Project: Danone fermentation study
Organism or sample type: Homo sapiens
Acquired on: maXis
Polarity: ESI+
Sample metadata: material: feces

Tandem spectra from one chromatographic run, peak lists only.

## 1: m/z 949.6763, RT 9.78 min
strong (>30%): 117.0911 157.1214 175.1335 186.1250 215.1430 679.4573 737.5015 795.5404 945.6412 946.1448 946.6454
medium (5-30%): 101.0931 115.0744 233.1716 244.1647 273.1869 302.2117 302.7118 331.7279 349.2606 447.2964 476.3448 505.3317 563.3869 621.4131 911.6221 947.1523 947.6467

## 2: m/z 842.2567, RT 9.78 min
strong (>30%): 840.2626 840.6006 842.2501
medium (5-30%): 87.0420 157.1185 175.1300 525.3429 554.3790 583.3995 783.5348 783.8743 784.2153 795.5421 838.6045 839.6225 839.9273
weak (<5%): 117.0894 197.1121 337.1061 338.1088 438.2946 447.2924 496.3253 621.4221 670.4586 679.4656 737.4968 784.5457

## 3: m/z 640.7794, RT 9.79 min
strong (>30%): 81.0291 87.0416 99.0791 115.0747 117.0907 157.1209 175.1308 186.1229 215.1444 233.1731 244.1675 247.8280 248.1652 267.1755 380.2430 389.2473 409.2716 447.2967 467.3101 496.3339 505.3351 525.3502 621.4146 637.1824 637.9354 638.0923 638.4273 638.7592

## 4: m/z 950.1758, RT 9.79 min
strong (>30%): 101.0928 117.0878 157.1219 175.1329 233.1744 244.1655 273.1857 302.2069 621.4222 679.4650 737.5034 945.6401 946.1446 946.6510
medium (5-30%): 87.0421 99.0794 115.0738 186.1228 215.1436 302.7078 331.2323 389.2493 447.2972 505.3409 795.5511 853.5799 947.1518 947.6416

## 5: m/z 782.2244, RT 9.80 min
strong (>30%): 81.0300 87.0432 99.0793 117.0889 233.1723 304.2192 325.2167 389.2465 409.2632 467.3116 496.3259 525.3566 554.3627 563.3738 583.8964 621.4272 737.5075 779.5254 780.5030 780.5652 782.2224
medium (5-30%): 175.1318 438.2909 496.8282

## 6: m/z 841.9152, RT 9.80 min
strong (>30%): 841.9144
medium (5-30%): 545.3719 612.4100 783.5331 783.8812 784.2119 795.5392 839.9377 840.2702
weak (<5%): 175.1310 233.1754 369.9194 409.2681 438.2885 467.3100 496.3239 496.8385 525.3488 525.8529 554.3638 613.4191 621.4268 679.4390 737.5133 783.1887 784.5231 821.5643 838.2442

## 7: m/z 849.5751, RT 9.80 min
strong (>30%): 847.0974 847.5958 849.5724
medium (5-30%): 87.0428 97.0633 99.0774 157.1227 173.1000 206.1378 229.1480 322.7238 337.1042 445.2775 783.5443 805.5256 826.5795 827.0721 844.1333 845.5836 846.0543 846.0983 846.5820 846.6465 847.2454
weak (<5%): 107.0983 117.0876 659.4410 791.5319

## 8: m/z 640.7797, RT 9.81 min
strong (>30%): 99.0789 117.0901 175.1318 186.1235 215.1453 244.1662 247.8289 267.1739 273.1899 389.2518 438.2874 447.2917 467.3096 637.1821
medium (5-30%): 81.0301 101.0944 157.1213 233.1725 302.2112 325.1974 371.2384 380.2492 496.3297 505.3380 563.3802 637.6807 638.0831 638.4185

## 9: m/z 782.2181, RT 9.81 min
strong (>30%): 117.0900 782.2297
medium (5-30%): 87.0428 101.0970 233.1702 273.1894 302.2093 305.8731 313.1963 325.2189 331.2139 344.8995 389.2580 467.3077 496.3342 505.3257 525.3503 554.3707 563.3748 679.4514 737.4931 778.5411 779.5532 780.5181

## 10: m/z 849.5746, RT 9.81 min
strong (>30%): 849.5747
medium (5-30%): 87.0431 99.0788 157.1238 233.1740 371.2401 826.5472 827.0694 845.0854 845.5869 846.1068 846.5802 847.0988 847.5967
weak (<5%): 101.0693 322.2306 338.1045 353.2314 429.2877 478.3043 544.3839 554.8468 677.5125 722.8173 784.5370 798.5583 826.5799 845.6726

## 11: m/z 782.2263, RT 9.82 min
strong (>30%): 780.5703 782.2252
medium (5-30%): 81.0306 87.0437 117.0901 186.1234 267.1736 305.8718 325.2192 363.9142 380.7466 383.2599 429.2813 447.2879 467.3065 496.3282 496.8316 505.3405 525.3498 554.3718 737.5107 776.1836 776.5417 778.5760 779.5186 780.2320

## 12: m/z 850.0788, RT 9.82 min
strong (>30%): 850.0797
medium (5-30%): 293.2026 805.5287 826.5797 827.0884 845.5873 846.9042 847.0981 847.2433 847.6027 848.0157 848.1025
weak (<5%): 118.0896 157.1370 175.1318 177.1319 233.1785 264.1668 273.1911 329.1941 353.2289 467.3064 571.4276 641.4456 827.5597 829.0539 846.6209 848.5226

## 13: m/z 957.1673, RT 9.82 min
strong (>30%): 87.0426 99.0783 115.0743 117.0916 175.1316 255.1572 331.2156 389.2477 447.2928 505.3405 563.3773 621.4123 622.4198 679.4622 737.5048 738.5114 795.5350 796.5430 853.5878 854.5860 911.6319 912.6400 936.6392 937.1484 953.6733 954.6913 955.1961 957.1613

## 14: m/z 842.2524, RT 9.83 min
strong (>30%): 840.2637 842.2518
medium (5-30%): 87.0428 99.0776 117.0908 157.1223 175.1330 186.1246 467.3053 496.3313 525.3481 554.3786 641.4347 737.4984 783.8748 795.5464 838.6136 839.9285 840.6015
weak (<5%): 337.1046 364.2484 438.2975 496.8363 583.3811 679.4581 784.2005 834.5969 839.6147

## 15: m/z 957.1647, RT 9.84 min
strong (>30%): 505.3359 621.4155 737.5012 795.5463 853.5823 957.1612
medium (5-30%): 87.0422 99.0783 117.0879 157.1215 175.1309 233.1725 371.2372 389.2507 447.2932 506.3452 563.3793 679.4561 680.4581 738.5103 796.5428 854.5889 912.6262 936.6311 937.1522 950.1906 954.6823 955.1846

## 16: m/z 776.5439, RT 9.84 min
strong (>30%): 87.0459 99.0791 101.0947 117.0901 157.1027 233.1741 305.8715 389.2506 409.2718 438.2873 447.2956 467.3062 467.8206 505.3344 525.3450 554.3729 563.3686 583.3922 622.4265 679.4642 737.5063
medium (5-30%): 186.1203 244.1636 273.1862 496.8334 612.4214 641.4441 774.5932

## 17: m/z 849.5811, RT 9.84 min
strong (>30%): 847.0979 847.6025 849.5755
medium (5-30%): 81.0294 87.0423 99.0803 117.0901 157.1241 215.1646 322.2200 826.5709 827.0912 845.0827 845.5895 846.1277 846.5757 847.8954
weak (<5%): 222.1035 313.1993 365.1423 389.2871 560.3600 733.7383 797.5518 806.5596 807.9980 825.6163 846.0610

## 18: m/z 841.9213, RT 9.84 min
strong (>30%): 841.9172
medium (5-30%): 87.0432 99.0804 117.0872 157.1231 496.3308 783.5452 783.8703 784.2029 784.5372 795.5451 839.9208 840.2657
weak (<5%): 175.1334 331.2100 337.1038 389.2552 400.2639 438.7894 505.3389 583.4081 641.4302 679.4511 737.4968 838.6472 839.5811 839.6400 840.1423

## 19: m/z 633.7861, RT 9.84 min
strong (>30%): 99.0789 117.0892 319.1871 320.1929 631.4050 631.4974
medium (5-30%): 81.0299 86.9422 101.0953 124.0770 157.1224 175.1331 195.1491 233.1736 273.8698 371.2387 380.2492 409.1696 447.2867 454.9795 467.2999 505.3481 506.3408 585.3884 621.4111 622.4133 630.5532 631.5709

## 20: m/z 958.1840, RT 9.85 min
strong (>30%): 958.1846
medium (5-30%): 87.0436 117.0892 175.1350 233.1755 331.2246 389.2460 447.2947 505.3371 563.3780 621.4169 679.4610 737.5045 738.5048 795.5339 853.5891 911.6317 936.6312 937.1421 937.6414 954.6910 955.1947 955.6973
weak (<5%): 81.0289 371.2405 564.3845 950.1765 956.2047

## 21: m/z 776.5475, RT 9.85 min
strong (>30%): 87.0426 101.0947 117.0901 118.0949 175.1347 186.1251 215.1448 247.8315 267.1810 389.2652 409.2679 438.2898 447.2993 467.3121 496.3247 563.3782 583.3967 679.4551 737.5123 773.5737
medium (5-30%): 81.0301 99.0783 157.1204 286.8538 331.2169 525.3494 612.4212 621.4203

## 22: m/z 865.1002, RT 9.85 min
strong (>30%): 865.1029
medium (5-30%): 87.0431 117.0889 157.1205 186.1295 197.1142 255.2302 337.1085 488.3203 545.3716 546.1730 562.3717 574.3771 585.2661 786.6513 841.2352 841.9061 843.5792 860.9396 861.2370 861.5647 861.6086 862.1234 862.6141 862.6655 863.1555 863.2266 863.5782

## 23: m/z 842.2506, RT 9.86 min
strong (>30%): 840.2686 842.2502
medium (5-30%): 87.0422 99.0777 157.1247 175.1297 293.7056 337.1046 409.2703 438.2860 447.2969 496.3328 496.8325 554.8814 583.3874 670.4521 737.5021 783.5332 783.8767 784.2184 820.5524 838.6342 839.5771 839.6334 839.9292 840.5952
weak (<5%): 563.3777 839.7155

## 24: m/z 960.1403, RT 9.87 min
strong (>30%): 957.6653 958.1860 960.1437
medium (5-30%): 87.0418 447.2940 679.4600 795.5435 936.6357 937.1439 957.1694
weak (<5%): 101.0952 117.0894 233.1768 389.2514 505.3344 563.3735 621.4190 737.5051 738.5110 796.5518 853.5862 854.5910 911.6226 912.6373 937.6315 955.6990 956.2209 956.7130

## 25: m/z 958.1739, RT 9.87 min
strong (>30%): 87.0428 958.1877
medium (5-30%): 99.0797 117.0905 175.1338 233.1756 371.2420 389.2513 447.2929 505.3351 563.3726 621.4208 679.4606 737.5078 738.5042 795.5461 796.5461 853.5825 854.5952 911.6384 936.6309 937.1388 937.6484 938.1351 954.6970 955.1911 955.6993 956.2036

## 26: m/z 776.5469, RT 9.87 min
strong (>30%): 81.0308 87.0421 117.0903 175.1305 233.1722 244.1746 267.1790 305.8795 325.2185 344.9078 389.2462 409.2733 409.7683 438.7830 447.2964 467.3104 467.8000 496.3278 496.8265 505.3354 525.3440 554.3781 563.3911 583.3954 679.4647 737.5004
medium (5-30%): 101.0918 621.4188

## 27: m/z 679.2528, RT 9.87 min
strong (>30%): 337.1033 365.1367
medium (5-30%): 338.1072 366.1383 367.1368 677.4061

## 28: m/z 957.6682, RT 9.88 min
strong (>30%): 87.0432 737.5026 937.1348 957.6631
medium (5-30%): 81.0291 99.0779 117.0902 145.0852 157.1216 175.1311 447.2928 505.3373 563.3735 621.4208 679.4592 680.4658 738.5081 795.5433 841.9192 853.5930 911.6342 936.6393 937.6461 938.6640 950.1807 954.6779 955.1840 955.6737

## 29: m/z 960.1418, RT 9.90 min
strong (>30%): 957.6653 958.1830 960.1443
medium (5-30%): 936.6457 937.1348 957.1622
weak (<5%): 87.0430 117.0906 157.1183 175.1325 233.1719 389.2473 447.2954 505.3386 563.3795 621.4170 679.4675 737.5017 793.5417 795.5469 853.5917 937.6334 955.7179 956.2092 956.6698 957.9956 958.3843 958.5766

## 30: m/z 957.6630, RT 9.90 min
strong (>30%): 87.0416 936.6301 937.1427 937.6439 957.6630
medium (5-30%): 101.0951 117.0901 175.1321 233.1742 258.1620 273.1919 313.1966 371.2411 447.2892 505.3356 563.3765 679.4636 737.4952 793.5338 795.5389 853.5870 907.6199 911.6317 912.6299 938.1458 954.6989 955.1802 955.7035
